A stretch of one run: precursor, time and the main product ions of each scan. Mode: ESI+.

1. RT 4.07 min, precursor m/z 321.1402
95.054:10 179.078:11 305.173:13 319.159:27 321.141:100

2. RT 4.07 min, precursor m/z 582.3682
80.055:12 87.048:10 89.063:26 133.091:76 144.081:12 166.092:17 177.118:22 265.152:33 267.166:100 268.172:15 277.105:11 285.074:14 337.115:63 338.120:28 369.182:11 579.326:40 579.362:30 580.307:12

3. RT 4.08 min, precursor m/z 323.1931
137.099:3 149.066:2 149.100:3 159.119:3 165.097:2 167.075:3 179.110:2 215.025:3 291.166:2 305.186:6 307.194:2 321.142:8 321.179:10 323.192:100

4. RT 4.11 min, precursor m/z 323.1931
99.047:3 109.070:3 123.085:4 137.101:3 151.078:4 215.024:3 215.069:3 249.153:5 305.176:4 321.145:13 321.178:15 323.192:100

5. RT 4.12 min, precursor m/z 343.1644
105.016:7 105.037:94 106.041:11 123.082:6 125.065:4 133.106:6 135.121:5 137.100:6 149.067:4 153.090:4 163.080:100 164.082:10 183.122:4

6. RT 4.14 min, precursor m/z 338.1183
105.034:29 137.068:22 207.104:24 215.033:29 335.193:39 336.200:87 338.120:100

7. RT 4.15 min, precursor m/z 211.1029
77.042:6 81.073:4 95.052:11 105.037:100 105.076:3 106.042:8 133.105:3 149.064:59 150.068:4

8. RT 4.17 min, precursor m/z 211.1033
77.041:9 91.058:4 95.051:10 105.038:100 106.041:9 107.091:3 123.088:3 149.064:52 150.067:6

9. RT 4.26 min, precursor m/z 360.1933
105.037:62 109.070:8 123.084:5 151.121:6 155.075:5 163.081:100 164.084:7 179.075:7 302.113:6 329.112:8

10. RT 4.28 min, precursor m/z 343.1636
91.058:5 93.074:6 105.037:96 105.076:6 107.085:6 123.085:6 125.098:6 137.100:8 139.077:5 141.096:5 145.110:6 149.102:8 161.102:9 163.080:100 163.117:7 164.085:18 165.097:7 293.223:6

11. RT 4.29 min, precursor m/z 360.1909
105.038:50 111.084:7 113.063:5 163.081:100 164.086:13 179.080:6 197.015:6 209.122:6

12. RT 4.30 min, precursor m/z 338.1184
149.062:7 153.096:11 179.112:9 197.019:10 215.032:10 335.195:41 336.195:100 338.119:23

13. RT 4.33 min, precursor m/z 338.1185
125.101:6 151.082:6 191.115:6 193.104:5 197.014:5 215.031:7 271.093:6 289.107:5 335.193:33 336.108:5 336.196:100 338.118:19

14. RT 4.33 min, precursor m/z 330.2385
105.037:25 107.088:2 121.107:3 125.063:11 126.065:2 127.115:5 135.120:2 149.064:100 149.101:3 150.067:7 155.110:3 163.117:5 181.126:3 191.111:4 209.123:22 210.128:3 277.190:3 295.197:3

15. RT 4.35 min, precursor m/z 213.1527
77.043:8 95.052:11 105.038:100 106.041:11 109.070:3 149.064:51 150.067:4 189.046:4

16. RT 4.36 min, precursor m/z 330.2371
97.068:2 105.037:26 106.041:2 121.105:2 125.063:4 127.116:1 133.108:2 135.117:1 149.064:100 149.099:1 150.066:8 151.070:1 163.116:4 191.115:3 207.105:2 209.122:13 277.192:2 295.198:2

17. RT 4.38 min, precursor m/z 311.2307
93.073:7 95.053:6 105.036:28 107.088:6 109.069:6 109.107:6 119.092:8 123.085:11 125.064:6 125.100:13 135.086:5 147.120:8 149.064:100 149.102:10 175.152:6 189.132:9 209.123:6 309.183:9

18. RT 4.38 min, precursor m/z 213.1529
77.042:7 95.053:12 105.037:100 106.042:13 107.089:4 133.101:4 149.064:55 150.068:14

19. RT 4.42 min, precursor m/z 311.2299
91.056:4 105.038:33 109.068:4 119.091:5 123.084:12 125.063:7 125.101:5 131.091:5 133.102:5 135.122:5 137.066:4 145.105:4 147.121:7 149.064:100 151.118:5 153.092:6 179.006:5 215.031:9

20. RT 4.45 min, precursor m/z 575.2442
233.084:2 261.118:30 262.121:6 334.185:1 335.193:6 337.115:100 338.118:22 339.123:4 363.185:1 365.147:18 366.151:4 573.287:1 573.329:2

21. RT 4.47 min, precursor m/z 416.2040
105.037:9 109.108:5 131.091:4 145.056:6 149.064:100 149.101:6 150.068:14 151.071:5 167.075:7 181.057:7 191.113:5 193.085:5 227.133:4 233.103:7 263.084:5 335.193:5 413.225:5

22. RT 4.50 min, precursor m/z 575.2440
261.118:42 262.120:6 263.134:1 335.193:3 337.031:1 337.115:100 337.211:1 338.119:18 339.122:2 365.145:2

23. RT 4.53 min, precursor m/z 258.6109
77.043:2 95.054:3 105.037:100 106.040:9 112.997:2 131.004:2 151.031:2 160.995:4 163.080:47 164.084:5 179.008:11 197.018:26 198.022:3 209.078:2 211.033:2 215.029:31 216.034:4 229.045:3

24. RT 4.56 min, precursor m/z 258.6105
95.052:4 105.037:100 106.040:10 133.020:2 160.995:4 163.080:39 164.084:6 179.005:8 197.017:18 207.144:2 215.028:24 216.032:3

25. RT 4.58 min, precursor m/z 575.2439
261.118:46 262.122:8 335.194:2 337.115:100 338.119:22 339.120:2 365.149:2

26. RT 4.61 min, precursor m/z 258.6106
77.042:2 95.052:4 105.037:100 106.041:8 149.018:2 160.995:9 163.081:37 164.083:6 173.055:2 179.007:24 180.011:4 191.065:4 197.018:45 198.022:3 209.078:3 215.029:67 216.033:5 233.041:4

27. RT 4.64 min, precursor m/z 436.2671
83.090:19 105.036:24 111.081:26 125.100:31 157.091:26 171.106:23 175.101:25 189.118:57 213.119:100 227.134:99 231.129:83 245.145:59 319.160:59 383.214:28 401.230:64 433.232:47 433.270:31 434.247:22

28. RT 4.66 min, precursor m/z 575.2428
259.102:2 261.117:57 262.121:7 263.122:1 335.193:4 336.195:1 337.115:100 337.206:1 338.118:19 339.123:3 365.147:3

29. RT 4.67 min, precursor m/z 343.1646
95.087:5 105.036:77 106.042:4 107.090:6 131.090:5 149.065:16 153.096:5 163.080:100 163.118:6 164.082:15 205.134:5 215.029:6 227.063:5 245.076:11 263.084:5 273.188:6 287.127:5 291.204:11

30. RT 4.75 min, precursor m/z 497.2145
117.072:6 133.105:4 149.100:4 175.115:11 193.127:3 257.123:5 259.102:20 260.103:5 261.116:100 262.120:11 317.145:10 377.168:19 378.172:6 437.191:37 438.194:10 494.298:3 495.266:6 497.214:41

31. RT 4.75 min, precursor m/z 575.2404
233.088:2 259.102:12 261.117:44 262.121:7 263.129:1 331.127:2 333.168:1 335.195:3 337.114:100 337.207:2 338.117:22 339.121:3 365.147:12 366.147:3 369.214:2 387.212:2 519.301:2 573.320:3

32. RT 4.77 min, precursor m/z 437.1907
105.074:1 133.106:3 142.081:1 175.116:13 176.118:2 235.139:20 236.142:3 243.094:1 317.147:4 377.169:17 378.177:2 434.235:1 434.268:2 435.081:2 435.175:100 435.248:13 435.285:14 437.190:13

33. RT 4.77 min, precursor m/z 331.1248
93.073:1 95.090:1 105.037:25 106.040:1 107.090:2 109.104:1 119.088:1 121.106:2 145.102:1 149.064:100 150.067:8 151.073:1 177.096:1 215.029:2 331.123:11

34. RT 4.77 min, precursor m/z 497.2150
117.073:19 133.105:9 175.117:33 235.139:10 257.123:7 259.101:81 260.105:16 261.117:100 262.121:12 317.146:20 377.170:36 378.169:13 437.191:65 438.198:18 495.233:7 495.277:9 495.300:10 497.214:65

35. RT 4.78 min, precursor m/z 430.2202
83.088:8 97.104:24 107.088:10 125.099:53 149.064:42 150.069:10 153.093:15 171.105:39 175.117:22 189.118:69 227.134:100 228.137:8 235.139:40 236.144:7 245.144:100 397.231:13 415.245:16 427.242:13

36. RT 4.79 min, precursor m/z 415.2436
79.059:10 83.088:12 95.054:8 97.104:74 107.090:15 125.100:100 133.101:8 135.087:18 143.111:15 149.065:45 150.066:8 153.092:7 171.107:39 189.117:57 227.137:47 261.119:13 369.205:8 415.241:42

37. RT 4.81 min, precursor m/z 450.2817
97.105:20 107.089:7 125.100:46 135.083:6 143.111:8 153.096:7 171.106:21 189.117:46 190.119:9 227.134:80 228.138:13 245.145:100 246.149:13 263.085:5 333.173:6 397.235:16 415.247:23 447.247:14

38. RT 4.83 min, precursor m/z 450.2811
97.104:21 107.092:7 125.100:32 143.109:7 171.104:23 189.118:42 211.095:10 227.133:100 228.137:9 245.144:79 246.147:13 347.187:6 397.230:14 415.245:29 416.253:7 447.248:16 447.282:14 448.246:10

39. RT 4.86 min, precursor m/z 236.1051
97.104:12 105.036:87 131.006:11 149.019:21 153.023:21 163.079:14 167.026:12 171.037:45 189.048:61 193.042:11 197.054:13 199.071:13 201.049:26 207.059:13 209.053:37 215.066:11 219.062:11 227.065:100

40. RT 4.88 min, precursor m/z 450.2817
97.104:12 107.089:10 125.099:34 126.100:5 153.095:7 171.106:15 189.117:46 190.121:5 227.134:100 228.136:14 245.144:64 246.149:6 263.088:5 397.233:24 398.237:4 415.243:31 416.244:6 447.255:7

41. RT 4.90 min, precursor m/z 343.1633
93.072:5 105.036:80 106.040:11 111.084:5 125.103:4 135.082:5 137.100:5 151.118:4 162.102:5 163.079:100 163.116:7 164.081:7 165.132:5 245.079:7 275.208:4

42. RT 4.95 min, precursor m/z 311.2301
81.075:6 105.037:31 107.090:8 109.104:6 111.083:4 119.087:8 125.063:6 133.104:5 137.100:8 147.122:5 149.063:100 149.100:5 151.079:6 151.117:7 165.094:11 235.092:11 247.214:4 309.215:9

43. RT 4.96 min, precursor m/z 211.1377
81.035:6 81.074:5 95.051:10 105.037:100 106.039:7 149.064:65

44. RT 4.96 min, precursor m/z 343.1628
105.037:71 105.075:4 106.040:4 107.089:6 119.088:7 123.084:7 125.099:12 133.106:5 139.115:8 149.061:8 153.092:5 155.114:4 163.080:100 164.081:5 179.074:6 193.049:5 217.079:5 247.092:6

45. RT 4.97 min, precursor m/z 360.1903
95.090:5 105.036:55 119.088:5 123.086:5 153.092:6 155.110:5 163.079:100 164.083:5

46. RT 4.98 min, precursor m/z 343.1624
105.036:93 111.083:5 123.084:5 137.098:6 149.064:11 149.133:5 153.096:8 163.079:100 164.081:12 179.076:5 193.127:6 211.136:5 285.108:5

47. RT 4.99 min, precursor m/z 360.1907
105.037:80 109.106:5 131.094:5 149.062:14 163.079:100 164.082:14 179.073:6 183.105:5 291.211:7

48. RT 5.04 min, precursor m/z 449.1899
97.102:3 121.106:3 125.100:4 139.113:5 189.117:4 193.129:3 203.132:4 227.133:7 233.084:3 241.149:5 245.141:7 259.162:5 333.103:19 334.107:6 411.249:2 447.216:4 447.253:11 449.190:100

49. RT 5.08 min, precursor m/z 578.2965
95.052:9 131.090:7 143.088:22 183.122:9 201.132:28 261.117:49 261.152:8 262.119:9 267.163:7 337.114:100 338.115:23 365.147:28 366.150:7 403.186:8 463.204:11 523.231:16 575.333:15 576.335:8

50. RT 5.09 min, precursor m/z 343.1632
93.073:4 99.083:6 105.037:79 106.041:7 119.088:5 127.114:8 149.063:6 151.116:6 163.079:100 164.083:11 179.083:4 193.128:6 197.016:8 205.122:4 215.031:5 263.205:6

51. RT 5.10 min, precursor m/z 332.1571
105.037:23 106.039:2 109.103:1 121.031:26 121.106:1 122.035:2 133.105:1 149.063:100 150.066:11 165.059:28 166.062:4

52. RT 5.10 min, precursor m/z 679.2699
149.063:3 165.058:2 243.145:2 337.114:45 338.116:11 347.194:3 349.208:4 351.224:8 353.108:100 353.237:4 354.114:10 365.145:69 365.203:4 366.150:17 367.146:2 367.188:2 677.325:3 677.360:3

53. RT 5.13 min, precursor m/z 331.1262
95.052:2 105.037:29 106.040:1 111.053:1 121.032:51 122.034:4 149.063:100 150.067:13 151.067:1 165.058:53 166.062:3 215.024:1

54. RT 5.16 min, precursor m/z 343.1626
95.054:5 105.037:82 106.041:10 107.088:5 109.102:6 123.084:6 125.100:5 145.106:5 149.061:7 155.111:5 163.079:100 164.081:12 183.178:6 209.067:5 215.031:9 240.238:75 241.240:16 291.200:7

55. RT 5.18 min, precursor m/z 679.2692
121.105:2 335.187:4 337.113:51 338.116:10 349.204:3 351.220:4 351.253:2 353.112:16 365.144:100 365.201:7 366.146:21 367.126:4 677.369:4 677.405:5

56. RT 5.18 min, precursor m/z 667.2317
227.134:4 335.190:4 337.042:3 337.114:61 338.116:19 349.191:3 350.205:3 351.220:8 353.107:100 353.176:3 353.227:6 354.113:19 365.139:7 609.281:3 622.037:7 665.298:4 665.370:6 665.438:6

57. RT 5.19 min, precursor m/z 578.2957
143.088:8 201.134:21 261.117:44 261.155:9 262.119:16 267.164:10 321.178:10 337.112:100 338.116:29 339.120:7 343.165:5 365.144:38 366.150:8 463.205:9 463.284:6 523.222:14 575.329:22 576.327:10

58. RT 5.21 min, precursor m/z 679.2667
149.066:4 165.059:2 335.192:4 335.228:3 337.113:30 338.116:8 347.190:2 348.193:2 349.209:4 351.221:3 353.108:100 354.111:9 365.145:62 365.200:2 366.149:15 367.151:2 469.219:2 677.372:3

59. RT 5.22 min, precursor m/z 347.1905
105.037:16 106.040:5 119.087:4 121.031:44 135.085:5 149.063:100 150.069:7 165.058:94 166.060:13 215.025:5 231.019:5 345.140:6 345.167:6 345.198:6 347.195:17

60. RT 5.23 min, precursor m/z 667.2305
169.107:4 227.147:7 287.169:5 335.191:17 335.228:6 336.195:3 337.113:95 337.201:4 338.117:23 353.108:100 353.207:3 354.110:23 429.197:5 489.220:7 549.241:11 609.263:20 610.271:7 622.044:3

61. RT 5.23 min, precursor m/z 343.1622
105.036:100 106.042:7 119.089:6 125.101:6 135.084:10 149.061:12 163.079:100 164.081:11 165.094:5 209.062:11 215.026:6 240.236:18 241.082:5 241.245:6 245.077:9

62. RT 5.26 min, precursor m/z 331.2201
97.105:5 105.036:29 107.089:3 119.090:3 121.030:10 121.102:2 123.085:3 125.099:7 135.119:2 149.063:100 150.065:10 153.093:3 165.059:17 166.062:3 171.104:2 189.115:3 197.020:2 245.075:2

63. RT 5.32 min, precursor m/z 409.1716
123.080:3 245.079:5 263.091:3 289.111:2 389.231:2 407.217:4 407.251:12 409.171:100

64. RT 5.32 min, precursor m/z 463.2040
125.099:2 233.082:4 255.163:1 261.108:2 347.120:21 348.126:3 461.258:6 461.299:5 463.204:100

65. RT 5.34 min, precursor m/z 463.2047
123.118:2 125.100:2 149.055:2 149.099:2 150.065:2 233.084:5 243.092:2 251.133:1 263.125:1 347.118:22 348.120:3 461.218:3 461.267:4 463.203:100

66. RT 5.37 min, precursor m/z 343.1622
105.036:100 106.041:12 131.087:5 133.102:5 135.087:6 149.060:5 153.095:8 163.080:96 205.133:5 215.027:6

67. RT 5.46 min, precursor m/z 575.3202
125.099:7 171.105:8 189.118:20 213.119:10 227.131:40 231.127:7 245.137:8 261.114:69 262.116:11 335.098:11 337.111:100 338.116:22 365.142:36 366.145:8 369.199:7 387.209:12 415.245:7 573.310:16

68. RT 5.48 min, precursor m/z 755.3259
195.122:5 253.163:11 254.164:2 313.187:8 373.205:2 395.188:2 455.216:4 515.237:5 575.254:8 576.254:2 635.280:18 636.279:5 695.302:43 696.305:17 697.305:5 753.396:3 753.451:2 755.324:100

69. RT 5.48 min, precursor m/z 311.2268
79.057:6 81.075:7 105.036:50 107.088:6 111.046:5 119.051:8 123.049:6 123.082:11 131.088:6 133.104:7 137.099:5 147.121:8 149.062:100 163.116:5 209.123:6 275.209:10 309.208:6

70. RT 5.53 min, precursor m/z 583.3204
123.044:5 197.081:6 227.132:11 245.144:4 261.112:5 267.163:10 337.110:28 338.116:10 343.157:4 347.191:4 395.212:15 399.209:5 409.227:9 423.209:4 580.366:9 581.308:12 581.351:15 583.320:100

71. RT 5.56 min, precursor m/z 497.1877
125.097:5 149.103:7 163.079:5 209.160:6 261.113:20 277.075:10 285.069:7 337.218:4 494.317:5 495.227:5 495.261:10 495.303:15 497.189:100

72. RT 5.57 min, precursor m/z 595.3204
209.080:16 227.134:7 251.126:5 279.163:31 280.166:6 281.143:6 337.112:29 338.112:9 353.203:6 407.062:8 407.207:14 409.222:6 435.214:10 577.344:5 592.329:11 592.420:7 593.341:38 595.318:100

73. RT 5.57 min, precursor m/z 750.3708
195.122:16 211.152:14 227.133:17 253.164:52 271.175:11 313.184:50 314.189:12 337.111:11 365.144:15 373.215:22 409.172:11 433.227:18 493.253:12 515.242:13 575.258:26 635.278:46 695.303:100 747.439:11

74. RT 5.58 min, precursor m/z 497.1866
125.100:3 145.105:4 163.116:3 181.089:4 181.126:3 215.026:3 223.141:4 233.081:11 261.113:11 263.091:3 381.099:6 495.295:9 497.189:100

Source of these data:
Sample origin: Homo sapiens
Acquired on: maXis
Preparation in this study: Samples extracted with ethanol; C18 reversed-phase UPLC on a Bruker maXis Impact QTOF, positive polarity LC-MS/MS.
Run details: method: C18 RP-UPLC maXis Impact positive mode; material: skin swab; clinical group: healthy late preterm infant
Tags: SEED, untargeted metabolomics, skin, fecal, oral
Accession: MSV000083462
